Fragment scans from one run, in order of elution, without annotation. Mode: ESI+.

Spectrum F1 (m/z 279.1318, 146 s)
99.045 = 912;
107.086 = 824;
133.061 = 841;
133.087 = 824;
143.068 = 631;
153.080 = 999;
155.068 = 701;
183.065 = 403;
201.047 = 648;
211.146 = 929;
216.119 = 666;
219.102 = 684;
221.045 = 614;
221.083 = 403;
223.100 = 701;
225.084 = 614;
225.150 = 491;
238.990 = 701;
258.173 = 438;
277.125 = 491;
277.178 = 351

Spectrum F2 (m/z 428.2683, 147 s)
120.860 = 67;
151.100 = 96;
167.993 = 50;
200.049 = 57;
205.122 = 51;
243.123 = 62;
249.075 = 59;
261.136 = 51;
265.149 = 57;
266.126 = 61;
280.218 = 51;
281.980 = 62;
282.030 = 57;
306.156 = 49;
312.199 = 53;
323.120 = 53;
323.170 = 57;
367.236 = 55;
371.228 = 61;
377.740 = 67;
381.999 = 66;
394.132 = 53;
411.221 = 999;
411.277 = 72;
412.222 = 166;
413.221 = 78;
425.284 = 61;
426.733 = 79

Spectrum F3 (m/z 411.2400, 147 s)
121.026 = 160;
124.044 = 173;
133.084 = 244;
140.096 = 257;
142.077 = 223;
158.971 = 194;
177.107 = 186;
181.048 = 160;
187.093 = 160;
193.119 = 186;
227.122 = 177;
228.112 = 194;
243.122 = 350;
246.122 = 186;
260.050 = 169;
261.123 = 207;
281.095 = 228;
311.033 = 253;
323.177 = 270;
325.040 = 215;
353.179 = 156;
367.175 = 181;
368.194 = 181;
395.160 = 190;
395.278 = 219;
401.140 = 181;
409.183 = 999;
409.348 = 169

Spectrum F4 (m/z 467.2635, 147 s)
106.036 = 753;
115.921 = 547;
120.056 = 657;
121.061 = 698;
126.027 = 780;
132.990 = 534;
163.072 = 575;
193.050 = 684;
213.108 = 575;
241.025 = 630;
243.081 = 534;
266.115 = 520;
279.119 = 616;
280.123 = 630;
281.075 = 534;
281.125 = 588;
282.040 = 698;
283.113 = 821;
288.142 = 493;
318.018 = 547;
327.243 = 561;
378.042 = 479;
380.216 = 616;
409.175 = 999;
411.162 = 602;
416.892 = 848;
433.133 = 670;
465.166 = 698

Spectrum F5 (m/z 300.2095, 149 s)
91.089 = 318;
102.092 = 477;
121.098 = 336;
121.840 = 380;
130.062 = 362;
137.062 = 345;
143.096 = 566;
155.024 = 398;
159.094 = 398;
170.057 = 345;
193.146 = 389;
194.138 = 460;
211.059 = 424;
216.114 = 548;
222.987 = 309;
230.103 = 362;
234.182 = 389;
239.238 = 433;
241.139 = 336;
242.148 = 327;
249.156 = 999;
253.149 = 327;
256.086 = 415;
257.260 = 442;
267.123 = 327;
277.105 = 380;
285.126 = 424;
298.066 = 424

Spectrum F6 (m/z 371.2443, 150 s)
130.044 = 201;
133.086 = 999;
134.091 = 251;
159.083 = 207;
177.112 = 251;
181.102 = 190;
193.011 = 173;
221.137 = 212;
226.034 = 251;
237.065 = 251;
239.046 = 179;
240.145 = 240;
245.083 = 335;
253.104 = 257;
276.979 = 184;
281.078 = 240;
283.070 = 240;
289.180 = 207;
291.139 = 262;
308.162 = 262;
309.193 = 190;
317.716 = 246;
327.196 = 408;
332.350 = 229;
349.025 = 268;
355.235 = 218;
369.130 = 195;
369.182 = 413

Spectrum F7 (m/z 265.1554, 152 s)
129.067 = 688;
130.087 = 701;
133.065 = 571;
134.071 = 545;
141.067 = 571;
145.105 = 688;
157.072 = 584;
157.943 = 714;
158.998 = 675;
159.078 = 558;
159.113 = 571;
163.117 = 714;
175.029 = 688;
175.097 = 675;
179.107 = 779;
183.124 = 571;
185.176 = 571;
186.110 = 597;
186.118 = 714;
187.118 = 649;
193.089 = 584;
205.079 = 597;
206.027 = 701;
229.129 = 571;
235.143 = 649;
242.082 = 688;
249.118 = 999;
251.082 = 688

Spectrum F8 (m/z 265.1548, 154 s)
94.026 = 648;
115.078 = 754;
117.066 = 684;
121.072 = 701;
121.982 = 666;
123.082 = 911;
135.029 = 684;
143.082 = 894;
145.110 = 999;
149.136 = 736;
153.072 = 736;
167.106 = 824;
169.088 = 789;
173.060 = 789;
176.073 = 631;
181.115 = 806;
186.104 = 824;
189.023 = 684;
193.086 = 771;
207.105 = 754;
227.079 = 859;
231.136 = 754;
236.082 = 929;
244.087 = 701;
248.086 = 719;
249.118 = 666;
251.082 = 824;
263.093 = 701

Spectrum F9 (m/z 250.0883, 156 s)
98.975 = 835;
112.989 = 196;
118.071 = 639;
136.076 = 753;
142.091 = 917;
149.061 = 655;
152.988 = 491;
176.031 = 868;
191.028 = 868;
197.068 = 999;
209.109 = 720;
215.003 = 557;
215.123 = 884;
217.147 = 933;
231.013 = 819;
231.122 = 852;
233.120 = 753;
248.092 = 295;
248.171 = 213

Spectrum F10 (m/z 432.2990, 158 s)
133.090 = 157;
159.088 = 107;
160.992 = 99;
174.030 = 76;
177.121 = 102;
193.132 = 95;
197.093 = 69;
221.137 = 69;
222.146 = 70;
226.273 = 74;
232.145 = 72;
295.104 = 72;
303.151 = 72;
309.179 = 79;
321.101 = 86;
336.096 = 72;
355.174 = 74;
361.140 = 85;
372.225 = 77;
380.192 = 86;
397.243 = 77;
398.696 = 72;
400.099 = 72;
415.172 = 102;
415.252 = 999;
416.254 = 340;
418.266 = 109;
422.100 = 90

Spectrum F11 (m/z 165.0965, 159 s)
91.949 = 489;
105.043 = 282;
121.974 = 999;
125.986 = 554;
140.983 = 391;
147.843 = 54

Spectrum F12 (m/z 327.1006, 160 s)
123.045 = 500;
132.971 = 719;
147.043 = 962;
173.156 = 731;
175.035 = 512;
177.064 = 621;
184.089 = 573;
185.044 = 500;
199.034 = 512;
213.992 = 512;
218.050 = 573;
220.134 = 573;
231.067 = 536;
236.202 = 780;
243.087 = 561;
243.161 = 500;
254.071 = 707;
267.067 = 512;
267.169 = 670;
267.268 = 999;
284.286 = 609;
285.082 = 548;
285.279 = 500;
287.054 = 536;
292.097 = 500;
313.079 = 609;
325.123 = 512;
325.182 = 816

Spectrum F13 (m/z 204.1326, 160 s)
117.068 = 343;
128.936 = 343;
131.071 = 168;
132.105 = 282;
141.094 = 305;
158.117 = 999;
174.069 = 343;
185.038 = 320;
186.113 = 648;
186.962 = 374

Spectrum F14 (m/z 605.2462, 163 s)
119.048 = 569;
121.989 = 419;
133.086 = 451;
177.120 = 419;
194.820 = 645;
250.115 = 634;
251.117 = 591;
267.064 = 602;
267.152 = 440;
268.125 = 483;
269.146 = 537;
285.130 = 494;
293.135 = 483;
301.162 = 473;
309.142 = 569;
309.228 = 419;
333.090 = 483;
343.119 = 440;
357.135 = 440;
362.177 = 419;
459.814 = 602;
490.188 = 430;
530.237 = 494;
543.311 = 408;
545.309 = 763;
587.325 = 430;
602.206 = 580;
603.208 = 999

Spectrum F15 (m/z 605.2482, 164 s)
186.919 = 659;
204.089 = 623;
205.093 = 611;
207.079 = 518;
221.142 = 953;
239.097 = 588;
241.052 = 541;
251.121 = 611;
267.155 = 659;
268.128 = 623;
309.140 = 529;
319.118 = 670;
322.079 = 611;
331.156 = 529;
361.022 = 564;
369.217 = 717;
384.769 = 659;
455.115 = 529;
496.154 = 553;
543.303 = 894;
544.317 = 999;
551.161 = 599;
566.686 = 694;
587.331 = 988;
588.326 = 670;
589.349 = 623;
602.741 = 564;
603.668 = 682

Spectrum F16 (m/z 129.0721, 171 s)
84.890 = 999;
113.067 = 710

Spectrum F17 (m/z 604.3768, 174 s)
107.053 = 73;
120.082 = 64;
155.070 = 66;
175.094 = 64;
179.069 = 64;
225.009 = 64;
228.948 = 66;
237.264 = 67;
249.124 = 84;
259.021 = 66;
305.164 = 67;
316.149 = 73;
321.922 = 64;
323.182 = 64;
349.186 = 115;
353.228 = 74;
356.958 = 81;
393.212 = 73;
421.135 = 73;
505.126 = 70;
525.299 = 64;
545.759 = 67;
547.336 = 125;
548.343 = 64;
587.326 = 999;
587.408 = 83;
588.338 = 301;
589.331 = 91

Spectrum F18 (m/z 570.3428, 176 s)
95.096 = 483;
123.046 = 614;
139.080 = 637;
153.055 = 626;
169.103 = 494;
173.104 = 593;
181.048 = 516;
219.099 = 867;
220.101 = 483;
245.051 = 593;
251.116 = 472;
255.824 = 538;
267.132 = 999;
269.126 = 560;
287.145 = 659;
307.114 = 516;
307.149 = 593;
324.042 = 483;
361.170 = 494;
363.021 = 527;
363.162 = 483;
383.679 = 483;
397.083 = 691;
402.890 = 483;
420.494 = 582;
461.099 = 560;
511.155 = 505;
550.334 = 560

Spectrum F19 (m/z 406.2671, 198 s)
87.042 = 389;
97.101 = 530;
116.017 = 442;
124.077 = 433;
133.086 = 999;
155.100 = 389;
177.113 = 592;
205.053 = 495;
205.076 = 451;
209.079 = 451;
219.122 = 513;
219.744 = 389;
230.112 = 424;
243.145 = 477;
253.126 = 407;
265.164 = 513;
282.995 = 407;
286.080 = 460;
322.128 = 460;
335.946 = 495;
345.108 = 495;
383.005 = 530;
391.181 = 548;
397.234 = 548;
400.218 = 416;
404.101 = 433;
404.213 = 407;
404.669 = 398

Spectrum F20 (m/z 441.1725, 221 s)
123.046 = 500;
146.949 = 369;
165.051 = 369;
191.137 = 565;
193.121 = 424;
205.989 = 456;
210.235 = 434;
222.077 = 402;
234.068 = 674;
245.113 = 478;
251.122 = 456;
257.115 = 467;
259.161 = 456;
259.203 = 380;
293.151 = 489;
297.127 = 674;
302.108 = 467;
308.080 = 391;
331.199 = 478;
339.160 = 543;
369.182 = 445;
385.260 = 391;
394.715 = 489;
408.196 = 380;
421.249 = 467;
430.461 = 478;
439.166 = 684;
439.264 = 999

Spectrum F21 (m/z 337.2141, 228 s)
91.054 = 261;
126.104 = 274;
127.047 = 118;
147.082 = 229;
152.012 = 39;
161.057 = 242;
180.903 = 189;
187.079 = 209;
191.782 = 268;
195.159 = 98;
201.876 = 424;
224.826 = 313;
247.052 = 261;
262.997 = 209;
264.134 = 418;
266.143 = 111;
273.139 = 144;
278.035 = 255;
293.178 = 346;
311.193 = 261;
335.157 = 326;
335.186 = 999;
335.260 = 261

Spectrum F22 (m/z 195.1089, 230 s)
128.979 = 561;
133.088 = 999;
135.049 = 397;
138.056 = 479;
139.049 = 588;
141.148 = 328;
151.115 = 698;
152.064 = 807;
155.092 = 670;
157.021 = 575;
160.059 = 629;
170.979 = 821;
178.000 = 670;
182.056 = 862;
182.128 = 821;
183.042 = 834;
193.076 = 547;
193.121 = 547

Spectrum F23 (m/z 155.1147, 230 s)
95.045 = 255;
95.086 = 999;
97.066 = 366;
104.003 = 511;
110.101 = 511;
113.065 = 444;
120.084 = 522;
120.108 = 122;
137.057 = 488;
137.095 = 377;
138.100 = 511;
138.967 = 433;
139.004 = 400;
144.023 = 477;
148.931 = 122;
153.091 = 511

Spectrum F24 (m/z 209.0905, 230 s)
121.063 = 467;
125.981 = 576;
127.078 = 358;
135.081 = 282;
137.059 = 489;
138.065 = 445;
139.002 = 554;
149.059 = 739;
153.101 = 402;
174.954 = 413;
177.057 = 999;
181.085 = 402;
185.135 = 554;
192.082 = 467;
193.126 = 554;
207.075 = 608

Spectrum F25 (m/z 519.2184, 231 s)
100.991 = 357;
102.074 = 414;
124.081 = 999;
133.090 = 561;
144.078 = 447;
159.115 = 357;
161.062 = 382;
177.114 = 893;
181.090 = 422;
188.109 = 487;
199.130 = 382;
213.104 = 374;
215.119 = 390;
232.129 = 422;
233.064 = 552;
240.129 = 390;
261.125 = 414;
262.143 = 455;
293.134 = 366;
305.170 = 366;
307.075 = 366;
320.181 = 447;
332.078 = 479;
368.708 = 438;
467.161 = 536;
491.166 = 382;
512.564 = 406;
517.228 = 430

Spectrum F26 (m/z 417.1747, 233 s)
109.028 = 276;
151.042 = 243;
162.066 = 260;
163.076 = 292;
176.117 = 281;
181.050 = 684;
181.069 = 320;
190.132 = 265;
191.070 = 999;
208.059 = 292;
219.101 = 469;
225.077 = 265;
234.083 = 270;
239.211 = 260;
245.090 = 276;
249.152 = 281;
253.189 = 260;
264.901 = 270;
267.095 = 243;
276.158 = 254;
317.186 = 260;
329.145 = 281;
337.216 = 260;
345.115 = 320;
349.105 = 243;
356.104 = 281;
388.050 = 248;
399.151 = 254

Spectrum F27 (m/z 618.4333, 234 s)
108.087 = 446;
121.106 = 659;
142.081 = 478;
167.062 = 563;
179.079 = 435;
191.148 = 446;
194.081 = 467;
217.079 = 500;
221.134 = 627;
235.073 = 563;
236.097 = 467;
266.085 = 435;
324.124 = 435;
350.195 = 435;
351.059 = 553;
351.123 = 521;
363.180 = 510;
369.139 = 574;
375.140 = 467;
403.121 = 478;
415.136 = 999;
418.215 = 637;
419.168 = 542;
539.166 = 521;
596.189 = 446;
598.348 = 595;
602.708 = 733;
603.375 = 595

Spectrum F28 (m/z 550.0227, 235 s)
91.941 = 570;
133.086 = 831;
177.111 = 850;
181.093 = 439;
199.126 = 476;
214.976 = 514;
221.138 = 541;
225.108 = 439;
263.068 = 467;
265.170 = 831;
266.159 = 439;
281.183 = 495;
287.168 = 439;
288.137 = 448;
309.166 = 458;
309.857 = 504;
315.197 = 486;
368.241 = 570;
373.138 = 448;
379.217 = 467;
388.132 = 486;
460.252 = 448;
463.036 = 448;
483.224 = 467;
538.298 = 486;
543.036 = 551;
548.324 = 999;
550.015 = 458

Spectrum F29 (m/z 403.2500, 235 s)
160.134 = 631;
171.143 = 565;
175.073 = 592;
203.080 = 907;
207.070 = 513;
213.111 = 999;
217.143 = 526;
220.106 = 697;
233.088 = 539;
246.092 = 539;
258.018 = 631;
259.135 = 789;
273.070 = 605;
278.902 = 578;
309.122 = 644;
314.117 = 552;
327.094 = 697;
335.268 = 710;
344.103 = 750;
345.134 = 526;
367.207 = 500;
368.253 = 552;
377.309 = 578;
384.326 = 513;
387.203 = 868;
400.667 = 539;
401.165 = 657;
401.345 = 644

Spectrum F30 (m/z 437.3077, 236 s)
109.034 = 428;
131.048 = 419;
133.088 = 457;
147.070 = 428;
161.062 = 399;
163.114 = 495;
183.080 = 409;
192.077 = 447;
195.061 = 428;
198.161 = 428;
209.114 = 438;
219.095 = 457;
237.067 = 409;
258.044 = 409;
271.179 = 409;
276.084 = 409;
322.082 = 457;
365.098 = 419;
378.140 = 409;
380.140 = 466;
383.114 = 409;
386.158 = 533;
393.135 = 523;
399.239 = 390;
419.237 = 399;
435.178 = 390;
435.232 = 561;
435.268 = 999

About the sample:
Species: Homo sapiens
Acquired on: maXis
Extract: ethanol-water (1:1)
Material: skin swab
Method: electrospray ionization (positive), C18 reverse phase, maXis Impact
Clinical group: healthy
Study: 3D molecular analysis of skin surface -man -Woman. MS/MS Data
